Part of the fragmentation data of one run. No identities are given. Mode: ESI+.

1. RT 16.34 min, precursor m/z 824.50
343.0708 40
516.2957 28
532.2794 100
533.2809 30
801.3989 50
807.3655 47
808.5865 27
809.3943 48
809.6078 32
810.6053 43
811.5815 30
812.4481 28
813.4858 31
819.3903 31
820.4135 53
820.5221 45
821.5318 33
822.5467 40

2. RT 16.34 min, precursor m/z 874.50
343.0758 20
418.9997 12
473.2018 16
492.9216 12
516.3121 22
532.2855 42
851.3842 14
853.4263 12
855.3015 13
857.3991 100
858.3132 15
858.3903 53
858.4879 13
859.3522 17
859.4069 31
865.4886 14
867.3557 16
871.4841 12

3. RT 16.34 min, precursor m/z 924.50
343.0766 43
516.3124 53
529.2077 28
532.2777 100
533.2949 43
905.5047 32
906.2681 34
908.3379 69
912.3719 27
913.3057 35
914.4546 45
914.6324 30
917.3329 36
917.3919 32
918.3460 51
920.5034 25
920.5646 29
921.9934 23

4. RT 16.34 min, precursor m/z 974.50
343.0720 40
516.3078 77
532.2860 100
533.2938 33
822.5249 29
939.2068 30
950.5298 34
951.3553 39
951.4496 29
952.4702 35
953.4604 31
954.5858 29
960.3670 31
963.4787 35
963.8946 35
970.6206 35
971.1940 39
971.8014 35

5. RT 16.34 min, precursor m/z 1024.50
343.0692 18
417.2049 13
516.3051 13
532.2762 100
533.2916 23
975.5471 14
1002.4854 16
1007.8845 16
1008.4714 19
1010.4665 15
1010.6352 27
1012.2260 22
1013.4971 20
1014.6665 13
1015.3398 23
1017.6182 14
1019.4470 14
1020.2484 17

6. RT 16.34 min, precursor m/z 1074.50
343.0737 38
416.2126 47
516.2940 35
532.2737 100
1051.3577 57
1051.6833 43
1052.7902 46
1053.3979 38
1054.2787 43
1055.2831 54
1055.6361 48
1057.8549 64
1058.4868 36
1058.8038 36
1061.3829 54
1062.6134 36
1070.5126 36
1071.5109 54

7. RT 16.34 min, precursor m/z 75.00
53.0019 12
53.0373 4
55.0563 5
59.0488 100
60.0442 12
60.0832 7
61.0361 12
69.0454 18
70.0666 3
71.0686 3
72.0787 4

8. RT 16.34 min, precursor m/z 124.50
55.0538 7
58.0641 73
59.0482 31
59.0706 20
65.0372 19
70.0646 6
72.0800 14
73.0633 10
77.0369 6
79.0524 6
80.0491 7
91.0530 8
93.0582 7
114.0906 7
118.0852 100
119.0864 13
121.0253 10
122.0934 7

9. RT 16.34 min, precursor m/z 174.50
77.0394 16
89.0594 16
95.0512 16
105.0696 20
107.0509 23
112.8956 16
118.0777 17
121.0319 17
135.0451 54
135.0968 20
143.0786 19
149.0255 65
158.1543 100
159.1588 18
163.0423 22
163.1335 16
167.0750 16
170.0965 31

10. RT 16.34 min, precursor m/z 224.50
81.0698 18
91.0550 26
93.0709 26
129.0688 17
141.0007 19
149.0250 100
159.0666 23
163.0387 30
165.0566 48
175.1495 20
177.0569 18
205.1628 35
207.1637 18
217.1070 17
217.1595 18
219.1772 25
220.1837 26
222.1136 18

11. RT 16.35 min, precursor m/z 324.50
112.8942 45
191.1762 40
197.9291 39
262.2549 39
277.8934 56
279.8896 57
302.3002 49
305.1422 32
308.2578 32
310.2213 37
311.2737 35
312.3263 100
314.3366 61
317.1138 36
318.2944 78
319.1273 32
320.2914 37
321.1340 31

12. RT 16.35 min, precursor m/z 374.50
85.0278 14
135.1136 21
149.0232 43
157.1018 14
193.1016 22
201.0484 14
234.1865 22
257.0745 100
258.0756 17
353.2148 21
355.0730 22
358.2910 17
359.1613 30
365.2776 19
370.2950 17
371.1030 20
371.2737 47
372.3075 48

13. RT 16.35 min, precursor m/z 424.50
221.0837 24
273.0679 37
295.1084 23
343.0719 46
373.1602 42
377.1680 30
401.2112 30
403.2365 30
404.2795 21
407.2694 21
408.2808 34
409.1442 34
409.1792 21
415.1187 100
415.2890 22
419.2149 30
420.3288 26
421.2414 33

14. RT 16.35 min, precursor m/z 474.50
86.0967 6
104.1080 22
125.0001 6
126.0926 3
184.0745 100
185.0769 12
221.0875 6
287.1437 4
299.1413 6
311.2599 5
341.0207 8
352.1352 11
369.1261 4
429.0928 4
445.1245 4
453.2046 4
464.2893 5
465.1268 5

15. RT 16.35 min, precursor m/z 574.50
337.2729 51
464.2775 74
494.3203 72
551.2915 74
553.3002 100
556.2802 89
557.2752 52
558.2839 55
558.4008 42
559.1971 84
559.3240 54
560.1981 47
561.3113 57
562.3148 64
563.3400 68
567.2802 94
568.3940 40
572.3950 60

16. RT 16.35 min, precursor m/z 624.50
221.0843 19
343.0733 51
355.0709 61
356.0668 26
361.2715 22
532.2788 21
601.3214 20
605.3431 21
610.1799 100
611.1800 57
612.1851 43
613.1884 22
615.3304 21
615.4349 26
616.1755 41
617.1754 23
617.4529 20
619.4732 20

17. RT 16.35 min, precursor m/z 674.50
343.0714 21
355.0732 20
429.0889 13
465.2963 22
532.2844 20
651.3332 21
652.3765 15
653.2972 24
655.3483 16
657.3122 39
658.3115 15
659.3184 100
660.3176 29
660.4543 17
661.3289 27
663.3781 17
671.3058 54
672.3213 18

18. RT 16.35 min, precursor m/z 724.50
184.0741 41
343.0779 60
532.2733 31
662.2842 26
701.3594 23
701.5513 24
702.3867 32
704.4655 55
706.3937 28
710.4242 48
711.3669 29
711.4555 34
714.3719 30
717.2222 100
717.3593 36
718.2219 29
720.2723 22
722.4256 29

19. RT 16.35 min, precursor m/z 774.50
184.0725 53
343.0744 15
516.3068 12
532.2786 20
754.4187 17
755.4078 9
757.3862 12
758.2313 17
758.4030 15
758.5707 100
759.2185 11
759.5718 58
760.2258 15
760.5818 38
761.5923 14
765.3964 7
769.4274 7
769.9156 9

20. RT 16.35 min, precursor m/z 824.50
184.0698 24
343.0732 38
473.1998 26
516.3074 46
532.2773 100
533.2892 38
534.2827 30
801.4774 38
806.4330 31
806.5840 41
808.5727 27
809.6010 27
811.6068 25
819.4710 23
820.4250 44
821.5191 27
822.3305 27
822.5302 41

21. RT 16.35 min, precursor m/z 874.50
343.0777 19
532.2809 41
533.2699 14
647.1989 19
850.4820 14
857.3889 100
857.5140 17
858.3995 64
859.3940 34
860.4052 14
863.3783 18
864.4302 14
864.5340 13
865.0278 18
865.4541 16
868.3143 14
871.4578 25
872.5438 17

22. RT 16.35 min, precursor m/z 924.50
343.0738 41
494.3310 22
516.3030 31
532.2784 100
533.2769 23
740.3487 23
905.2083 29
906.2805 39
908.4886 27
910.4640 22
910.6764 27
914.5501 23
915.4903 33
917.3573 57
917.5535 32
918.6384 24
919.5020 25
922.0134 30

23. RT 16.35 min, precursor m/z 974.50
343.0754 42
494.3345 26
516.2999 39
532.2761 100
533.2881 24
534.2831 24
647.1949 20
708.4319 19
949.6269 22
952.2724 38
953.3383 43
954.3027 34
955.4385 35
958.1896 30
959.9601 23
962.5063 30
963.5206 20
970.5867 23

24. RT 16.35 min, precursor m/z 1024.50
343.0713 20
416.2244 20
516.3122 15
532.2754 100
533.2831 42
534.2726 16
1000.7437 20
1003.4554 15
1003.5750 15
1006.0774 15
1007.2858 15
1011.8986 24
1012.2539 14
1015.3936 28
1017.3326 15
1019.9648 14
1021.4739 21
1022.5011 19

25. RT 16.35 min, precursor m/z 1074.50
343.0742 63
532.2875 99
1023.1470 67
1049.8689 92
1053.3542 55
1053.5187 53
1054.7396 100
1055.3324 60
1055.9246 73
1059.1256 52
1060.4358 58
1062.4360 100
1065.0764 47
1066.2750 52
1066.5885 74
1068.3882 53
1071.2496 61
1071.5178 47

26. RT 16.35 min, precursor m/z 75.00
50.0156 2
51.0219 3
53.0023 22
53.0383 5
55.0543 8
56.0521 5
58.0624 3
59.0493 100
60.0480 10
60.0781 8
61.0310 11
65.0387 5
69.0440 24
70.0307 3
70.0650 8
72.0801 9

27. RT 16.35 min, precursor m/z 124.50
57.0355 7
58.0651 78
59.0489 41
59.0723 14
65.0386 14
66.0399 9
72.0792 7
73.0617 9
77.0395 9
91.0535 16
93.0539 7
108.0814 7
114.0907 11
118.0850 100
119.0880 8
120.0819 6
121.0329 10
122.0976 9

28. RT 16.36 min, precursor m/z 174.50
73.0652 25
77.0369 27
102.0912 27
107.0494 32
129.0592 24
133.0638 40
135.0431 47
135.0989 36
149.0232 72
151.1094 31
152.0670 28
158.1002 25
158.1551 100
159.0692 36
162.1194 46
163.0395 31
167.0707 24
170.1088 28

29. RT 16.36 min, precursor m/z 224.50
77.0371 19
81.0695 14
91.0530 18
93.0690 17
119.0846 16
149.0226 100
159.0634 24
163.0383 17
165.0538 27
173.0853 14
185.1192 14
205.1548 66
207.1674 20
214.2535 15
217.1092 17
219.1721 34
220.1830 29
222.1120 17

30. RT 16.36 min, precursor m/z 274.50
57.0687 6
119.0837 3
121.0279 4
133.0992 3
149.0221 100
150.0242 10
201.0435 3
205.0859 9
227.1973 3
245.2263 2
251.1865 2
255.1791 3
256.2979 19
257.3026 3
258.2799 2
263.1924 4
265.1768 5
270.2769 3

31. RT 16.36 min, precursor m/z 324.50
112.8953 38
185.0819 43
197.9287 49
277.8926 57
279.8898 60
285.2083 36
301.1365 48
303.1924 43
304.2979 32
307.2387 34
309.1714 36
310.1954 34
311.2340 37
312.3223 100
314.3461 37
318.2987 70
320.2979 38
322.2628 64

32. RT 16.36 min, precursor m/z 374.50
85.0285 18
135.1173 22
149.0230 44
157.1024 18
193.1013 27
234.1839 19
257.0739 100
258.0716 24
353.2160 32
355.0755 34
357.2787 53
358.2864 35
359.1587 27
365.2733 21
370.2924 28
371.1619 22
371.2702 62
372.3102 51

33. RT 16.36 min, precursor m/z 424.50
195.1245 42
221.0844 39
273.0679 57
295.1067 41
343.0745 86
373.1550 62
377.1711 38
387.1866 38
401.2134 45
403.2244 40
405.2501 48
408.2823 59
409.1575 77
409.2696 41
413.2722 39
415.1250 100
416.1282 49
419.2238 40

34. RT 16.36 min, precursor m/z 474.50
104.1058 22
124.9996 4
184.0720 100
185.0755 10
287.1382 4
299.1395 6
311.2558 8
341.0168 6
343.0725 4
352.1335 15
429.0882 6
445.1216 11
446.1262 5
463.2360 4
464.2789 9
465.1263 6
466.3102 5
469.2620 4

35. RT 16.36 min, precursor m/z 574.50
337.2738 24
343.0714 26
464.2950 28
494.3274 34
521.2486 30
532.2585 28
555.2812 41
556.2917 53
557.2814 38
559.1987 100
559.3134 34
560.2056 48
561.3056 48
562.3177 29
567.3066 27
568.3228 32
569.3214 25
571.2800 25

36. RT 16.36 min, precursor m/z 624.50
221.0833 26
317.1858 22
343.0759 54
355.0697 72
357.0703 20
361.2757 20
532.2765 29
601.3331 23
606.3499 21
610.1862 100
611.1882 63
612.1893 45
613.1882 23
615.4426 24
616.1691 37
617.4385 32
619.3505 24
621.3668 29

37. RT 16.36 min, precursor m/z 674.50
343.0753 21
429.0866 27
465.2956 14
532.2742 14
650.3655 14
651.3463 15
655.3277 20
657.3044 35
659.3124 100
660.3282 38
660.4503 18
661.2381 21
661.3104 20
662.3145 16
667.2495 14
669.2905 19
671.3099 54
672.3145 22

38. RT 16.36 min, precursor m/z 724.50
184.0731 84
343.0716 100
513.1221 29
532.2795 42
701.5725 31
702.5721 29
704.4886 50
705.1450 34
706.5148 34
708.1188 31
708.4538 34
710.4144 81
711.4061 37
713.4188 36
716.4461 29
717.2276 62
718.2065 35
720.2790 46

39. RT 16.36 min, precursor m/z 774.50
184.0722 49
343.0730 10
532.2729 15
649.1783 6
737.4576 8
754.4277 14
757.3627 8
758.2228 15
758.5678 100
759.2396 10
759.4310 7
759.5776 47
760.2190 7
760.5756 43
761.5677 13
765.5146 6
768.4433 6
769.4110 9

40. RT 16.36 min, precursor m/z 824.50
343.0692 43
516.3097 51
532.2788 100
534.2684 26
804.5285 29
805.3913 50
806.5689 49
808.5574 45
810.4144 26
810.6100 30
813.4232 28
813.4808 27
816.4169 25
819.3768 30
820.4148 43
820.5214 71
821.4410 56
822.5366 82

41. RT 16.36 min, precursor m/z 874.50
343.0771 28
465.1241 13
516.3047 15
532.2808 38
854.4807 13
854.6871 20
857.0538 21
857.3875 100
857.4706 13
858.3876 51
858.4938 19
859.3878 30
863.4408 15
864.3130 17
864.3948 16
864.5131 22
867.4863 14
870.4401 14

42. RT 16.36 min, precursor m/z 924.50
343.0725 38
516.3041 73
532.2761 100
533.2740 28
826.2697 30
900.4677 30
908.4637 40
909.2867 40
912.6757 27
915.4292 33
916.5088 30
917.3314 74
917.4275 60
918.1829 30
918.3302 44
920.2852 27
922.3608 40
922.5074 30

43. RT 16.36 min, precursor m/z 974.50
343.0778 33
416.2231 28
504.2847 30
516.3092 26
532.2805 100
533.2832 25
647.1885 25
702.3167 25
951.2830 39
951.4518 56
952.4525 35
962.0605 24
963.0754 22
964.7606 24
969.0114 21
970.3143 25
970.9852 25
974.4999 36

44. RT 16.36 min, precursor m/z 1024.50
343.0783 18
416.2101 19
516.3135 17
532.2784 100
649.1900 20
1003.4186 16
1004.5571 16
1007.6523 18
1012.2076 29
1012.5323 22
1013.4330 25
1014.5071 27
1015.1077 27
1016.6984 25
1017.3586 22
1017.5210 23
1021.5159 18
1022.5298 50

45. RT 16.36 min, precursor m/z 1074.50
343.0846 31
516.3096 37
532.2735 100
533.2949 31
703.3491 32
924.5443 30
1039.5771 32
1051.3579 36
1054.3533 56
1054.5814 32
1056.6747 34
1063.2142 32
1065.4020 43
1067.5210 40
1069.5021 29
1069.5703 33
1070.8503 29
1071.2809 61

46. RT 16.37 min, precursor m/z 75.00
50.0152 3
53.0017 16
53.0393 4
55.0546 6
56.0489 5
58.0637 10
59.0494 100
60.0479 11
60.0808 5
61.0352 16
65.0400 2
67.0507 4
69.0428 20
70.0662 6
72.0410 3
72.0781 13
73.0622 3

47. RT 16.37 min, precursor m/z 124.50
58.0656 57
59.0485 22
59.0723 13
61.0275 9
65.0388 26
67.0555 11
72.0801 10
73.0649 15
77.0392 11
79.0516 9
92.0520 7
93.0590 10
108.0729 9
109.0083 9
114.0936 9
118.0869 100
121.0297 20
122.0916 9

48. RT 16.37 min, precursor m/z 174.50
65.0394 15
77.0393 19
81.0704 16
95.0477 17
102.0912 17
107.0472 19
121.0288 20
133.0653 15
135.0434 52
149.0233 53
155.0822 16
156.0430 17
158.1538 100
161.0960 31
162.1151 29
163.0423 21
167.0717 28
170.0965 20

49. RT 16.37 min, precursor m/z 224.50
73.0633 21
77.0378 19
93.0679 21
140.9993 19
145.0965 17
149.0210 100
159.0643 44
163.0383 17
165.0518 28
177.0547 24
193.1554 19
205.1580 69
211.1695 18
214.0882 17
217.1071 24
219.1722 30
220.1812 22
222.1121 19

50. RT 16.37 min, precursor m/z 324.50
112.8964 47
129.0199 36
185.0813 68
197.9260 78
207.0729 47
262.2575 44
277.8936 80
279.8889 63
285.2000 48
302.2895 62
312.3282 100
313.2291 43
314.3486 35
317.1233 62
318.1214 60
318.2978 66
320.2955 58
321.1419 35

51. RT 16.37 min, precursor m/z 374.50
135.1180 24
149.0248 46
193.1001 21
257.0714 82
341.0892 20
353.1982 21
354.2157 18
355.0785 30
357.1273 54
357.2778 100
358.2831 41
359.1557 31
360.1596 17
365.1658 19
365.2794 18
370.2973 32
371.2784 58
372.3116 39

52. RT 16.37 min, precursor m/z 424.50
273.0696 31
343.0779 32
357.2784 100
358.2871 27
371.2496 21
373.1523 28
403.2330 22
407.2747 22
408.2851 27
409.1484 31
409.2881 29
410.1542 24
410.3079 26
411.2526 26
415.1227 55
415.2589 41
419.2240 22
421.2195 27

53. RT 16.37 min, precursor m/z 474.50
86.0942 3
104.1050 21
124.9976 4
126.0889 4
147.0644 4
184.0713 100
185.0730 10
257.2246 6
299.1364 5
311.2558 7
341.0159 8
343.0709 4
352.1292 12
429.0872 5
445.1152 8
453.2103 4
464.2918 6
465.1217 5

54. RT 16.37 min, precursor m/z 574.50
284.1850 26
337.2727 23
441.0957 33
464.2832 43
494.3211 40
521.2373 21
551.3032 28
555.2993 22
555.3790 22
556.2913 41
557.0953 24
559.1956 100
560.1970 57
561.3296 38
562.3013 22
563.3409 45
565.3192 29
567.2892 30

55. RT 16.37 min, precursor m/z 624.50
221.0833 15
281.0525 16
343.0756 31
355.0708 53
356.0747 24
468.3636 15
610.1852 100
611.1815 66
612.1818 35
613.1810 19
615.4260 18
616.1719 24
616.4253 14
617.3510 16
617.4640 14
620.3693 14
621.3644 23
622.3568 15

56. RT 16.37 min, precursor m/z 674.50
341.0175 19
343.0770 17
429.0911 23
430.0938 18
532.2798 22
652.3674 16
653.3178 19
655.4030 19
657.3071 46
658.3026 30
659.3177 100
660.3185 35
660.4543 17
661.2579 27
662.3100 17
670.4172 17
671.3011 64
672.3054 29

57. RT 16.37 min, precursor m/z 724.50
184.0725 49
343.0731 100
345.0735 30
532.2711 29
701.2288 57
701.3390 38
701.5415 33
707.3348 27
710.4038 82
711.4096 42
715.4340 25
717.2331 74
718.0273 25
718.3375 25
720.3417 24
721.3250 29
721.4360 24
722.4275 25

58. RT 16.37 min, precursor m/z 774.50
184.0742 30
343.0775 10
532.2833 10
647.1658 6
754.4049 10
755.4302 10
757.3616 11
758.2221 9
758.3788 7
758.5689 100
759.2295 6
759.5702 46
760.2266 11
760.5786 23
761.5938 9
766.3965 7
769.4288 9
770.4557 7

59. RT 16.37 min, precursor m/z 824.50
184.0732 38
343.0768 48
431.2606 54
532.2841 100
533.2939 32
803.4210 42
804.3572 34
806.3422 41
807.3994 32
808.5883 35
809.3834 34
809.6024 36
810.6037 31
811.3514 40
812.4057 32
819.4080 35
820.5457 46
822.5431 51

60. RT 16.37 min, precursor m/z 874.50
343.0785 17
516.3162 14
532.2820 48
857.3936 100
858.3972 65
859.3790 38
859.5458 15
860.3982 20
860.5895 20
863.4122 20
863.5618 14
864.4457 16
864.5568 14
866.4536 16
867.5515 20
869.4335 16
872.4881 16
872.5605 14

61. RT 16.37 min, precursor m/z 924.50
343.0724 53
416.2157 21
516.3014 34
532.2725 100
647.1943 25
880.9874 22
901.2900 22
903.5457 31
906.5731 24
906.8172 22
907.4455 21
907.5288 25
908.2355 31
909.4501 29
917.3093 25
917.3980 20
920.4275 50
921.4935 31

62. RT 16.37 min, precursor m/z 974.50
343.0780 46
416.2220 35
516.3114 45
532.2769 100
533.2737 51
647.1864 38
702.3439 32
836.3937 31
951.2943 59
951.4714 85
952.5154 31
953.2466 44
953.4719 57
954.2838 29
957.4055 48
958.3452 37
968.4642 37
969.5214 28

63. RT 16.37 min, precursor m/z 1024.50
343.0759 29
416.2138 27
513.1971 20
532.2744 100
533.2830 25
647.1833 38
1003.6487 22
1005.4973 22
1005.7462 20
1007.4155 27
1010.5863 20
1012.5129 27
1013.1514 27
1016.0061 24
1016.4031 27
1018.7799 20
1020.5439 38
1022.5013 22

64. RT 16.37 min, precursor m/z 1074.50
343.0740 41
516.2986 39
532.2805 100
1050.7535 57
1051.3019 46
1051.5135 38
1051.9116 60
1055.0780 39
1057.3512 81
1058.7766 37
1059.9565 48
1060.1891 58
1063.6071 37
1064.8314 41
1065.0109 50
1068.7997 35
1072.4956 60
1072.6310 43

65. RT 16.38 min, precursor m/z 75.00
50.0153 3
53.0021 17
53.0383 4
55.0541 6
57.0627 3
58.0660 2
58.9994 5
59.0481 100
60.0485 8
60.0808 3
61.0277 7
61.0443 4
65.0412 2
66.0381 2
67.0535 2
69.0449 21
70.0461 6
70.0652 4

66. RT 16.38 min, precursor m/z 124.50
55.0532 8
58.0644 55
59.0489 20
59.0714 16
65.0376 19
70.0638 10
72.0811 8
73.0630 8
77.0367 8
79.0524 5
91.0511 9
109.0105 5
116.0680 6
118.0847 100
119.0431 5
119.0867 5
121.0269 11
122.0964 5

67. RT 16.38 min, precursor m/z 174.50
57.0689 22
84.9582 22
91.0533 20
95.0474 21
102.0891 25
105.0684 20
107.0490 34
121.0266 31
133.0644 19
133.0963 20
135.0428 76
149.0211 79
158.0969 24
158.1517 100
161.0965 24
162.1074 30
163.0372 37
170.0980 25

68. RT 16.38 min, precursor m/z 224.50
91.0534 28
93.0678 34
95.0850 21
107.0828 21
121.0643 23
129.0693 23
140.9996 24
145.0972 24
149.0220 100
159.0636 26
163.0386 26
165.0533 47
173.0807 21
205.1574 100
207.1582 24
219.1725 51
220.1808 39
221.0912 21

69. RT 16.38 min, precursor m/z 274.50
57.0695 3
121.0273 5
133.1001 2
149.0228 100
150.0252 12
201.0454 2
205.0856 7
206.0861 3
239.1607 2
253.1651 2
256.2990 10
267.1807 2
270.2817 3

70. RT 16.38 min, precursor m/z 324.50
129.0192 37
185.0810 72
197.9271 53
218.1171 35
262.2564 39
277.8973 50
279.8941 44
282.2832 33
287.2026 39
302.2921 40
303.1970 45
307.2579 33
312.3235 100
317.1157 44
318.3004 65
320.2968 51
321.1985 40
321.2758 33

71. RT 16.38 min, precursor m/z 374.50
135.1165 12
149.0223 16
151.0961 8
191.1782 9
193.1006 11
257.0713 34
341.0967 9
353.2069 10
356.2514 9
357.1261 12
357.2779 100
358.2809 35
359.1480 13
365.2812 8
370.2922 12
371.1808 11
371.2731 32
372.3079 16

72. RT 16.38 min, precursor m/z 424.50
112.8941 23
273.0698 13
343.0741 16
357.2779 100
358.2827 38
373.1596 17
375.2820 19
406.2651 13
408.2964 16
409.1405 25
410.1580 11
410.3204 20
413.2528 18
414.3006 12
415.1193 31
415.2795 12
416.1295 16
421.2291 11

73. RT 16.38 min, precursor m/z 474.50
86.0945 4
104.1057 25
124.9973 6
126.0890 5
184.0718 100
185.0750 11
257.2249 7
299.1367 4
311.2533 9
341.0146 7
352.1298 12
429.0837 4
445.1155 8
453.2346 4
463.2404 5
464.2904 5
465.1225 4
465.3228 4

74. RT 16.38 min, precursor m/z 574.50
337.2772 26
441.0987 33
464.2812 43
494.3282 24
521.2559 18
527.1714 19
553.2786 31
555.2969 31
556.3032 28
558.2888 18
559.2020 100
559.2958 18
560.2050 53
561.2105 20
561.3326 23
565.3414 25
566.3830 21
567.2904 28

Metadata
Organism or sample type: Homo sapiens
Acquired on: TripleTOF 5600+
Sample: clinical group: NASH without carcinoma; material: serum; method: SWATH positive mode
Data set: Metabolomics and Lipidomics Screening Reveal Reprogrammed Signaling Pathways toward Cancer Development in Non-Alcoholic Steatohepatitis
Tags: NASH, HCC, Cancer, Metabolomics
